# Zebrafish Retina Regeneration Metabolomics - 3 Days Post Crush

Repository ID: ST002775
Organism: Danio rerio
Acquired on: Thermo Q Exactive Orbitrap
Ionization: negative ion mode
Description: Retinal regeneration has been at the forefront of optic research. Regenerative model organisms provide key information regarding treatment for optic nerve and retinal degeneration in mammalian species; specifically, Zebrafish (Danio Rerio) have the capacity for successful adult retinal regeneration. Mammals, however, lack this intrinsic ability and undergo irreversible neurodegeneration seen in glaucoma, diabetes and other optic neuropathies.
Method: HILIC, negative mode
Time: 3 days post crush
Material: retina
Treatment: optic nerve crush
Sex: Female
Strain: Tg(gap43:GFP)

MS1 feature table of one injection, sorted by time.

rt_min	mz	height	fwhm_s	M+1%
8.44	134.017	3.7e5	90	-
8.46	78.958	2.0e5	41	-
8.47	103.039	2.8e5	121	-
8.47	135.018	1.1e5	90	-
8.49	101.023	4.3e5	8	-
8.49	195.051	3.2e5	65	-
8.49	246.146	1.2e5	16	-
8.51	221.060	1.7e6	35	8
8.51	101.060	1.3e6	67	-
8.53	413.081	3.3e5	10	-
8.54	243.042	1.5e5	21	-
8.56	319.064	1.3e6	20	-
8.56	171.029	2.4e5	12	-
8.56	321.061	1.4e5	20	-
8.58	241.086	4.3e5	19	-
8.58	397.042	1.2e5	19	-
8.59	216.135	4.5e5	9	-
8.59	227.101	3.1e5	20	-
8.63	232.979	6.3e5	46	-
8.63	101.023	4.2e5	14	-
8.63	174.954	2.6e5	44	-
8.65	370.870	1.8e5	38	-
8.66	257.975	5.1e5	21	-
8.66	290.894	1.8e5	30	-
8.66	236.953	1.2e5	23	-
8.68	131.082	1.0e6	9	5
8.68	136.107	8.1e5	8	-
8.68	210.932	7.3e5	31	-
8.68	286.913	4.6e5	22	-
8.68	209.934	2.0e5	31	-
8.68	305.049	1.5e5	13	-
8.68	232.130	1.3e5	9	-
8.70	232.925	1.9e6	51	-
8.70	173.957	4.1e5	39	15
8.70	154.947	3.3e5	39	-
8.70	350.861	2.5e5	22	31
8.70	313.932	2.2e5	22	-
8.72	208.934	1.9e6	31	-
8.72	272.884	1.5e6	29	-
8.72	235.954	6.9e5	29	-
8.72	273.884	2.9e5	29	-
8.72	91.029	2.8e5	60	-
8.72	288.910	2.2e5	20	-
8.72	262.990	1.8e5	29	-
8.72	274.880	1.1e5	23	-
8.72	318.849	1.1e5	30	-
8.73	159.113	4.0e5	17	-
8.73	233.924	3.2e5	50	13
8.73	132.867	2.8e5	84	-
8.75	134.865	1.2e5	72	-
8.77	236.971	1.2e6	208	7
8.77	84.008	6.0e5	50	-
8.77	202.119	1.3e5	7	-
8.79	989.323	3.9e5	6	39
8.79	274.142	2.0e5	6	-
8.79	179.056	1.7e5	54	-
8.79	260.126	1.4e5	10	-
8.80	524.168	4.4e5	6	40
8.80	482.103	3.8e5	9	15
8.80	494.158	2.5e5	6	47
8.82	425.082	1.2e6	12	13
8.82	196.895	1.1e5	7	-
8.84	633.128	6.4e5	10	23
8.84	306.067	5.9e5	8	29
8.84	240.052	5.2e5	8	10
8.84	67.906	2.4e5	6	-
8.84	110.024	1.8e5	14	-
8.84	655.110	1.6e5	15	25
8.84	333.029	1.4e5	13	60
8.84	419.989	1.1e5	6	-
8.86	316.060	2.5e5	12	28
8.86	221.030	2.2e5	21	-
8.86	324.043	2.1e5	10	21
8.86	668.064	1.3e5	8	43
8.87	667.066	1.3e5	12	-
8.87	274.178	1.1e5	8	-
8.89	327.051	2.1e5	15	30
8.94	136.107	7.5e5	4	-
8.96	101.023	4.1e5	14	-
8.98	174.954	2.3e5	23	-
8.98	238.969	1.8e5	194	-
9.00	342.045	4.5e5	49	13
9.00	328.028	1.4e5	13	-
9.01	136.107	7.7e5	13	-
9.01	311.902	1.8e5	14	-
9.01	426.023	1.3e5	42	-
9.01	289.897	1.2e5	48	-
9.03	272.884	1.6e6	10	-
9.03	310.903	8.4e5	15	-
9.03	292.892	3.7e5	15	-
9.03	505.119	2.8e5	13	18
9.03	104.024	2.4e5	229	-
9.03	209.934	2.2e5	21	19
9.03	370.870	2.0e5	12	26
9.03	234.922	2.0e5	17	-
9.03	312.899	1.2e5	14	-
9.05	208.934	2.1e6	21	-
9.05	210.932	9.3e5	20	-
9.05	286.913	5.4e5	12	-
9.05	257.975	4.0e5	9	-
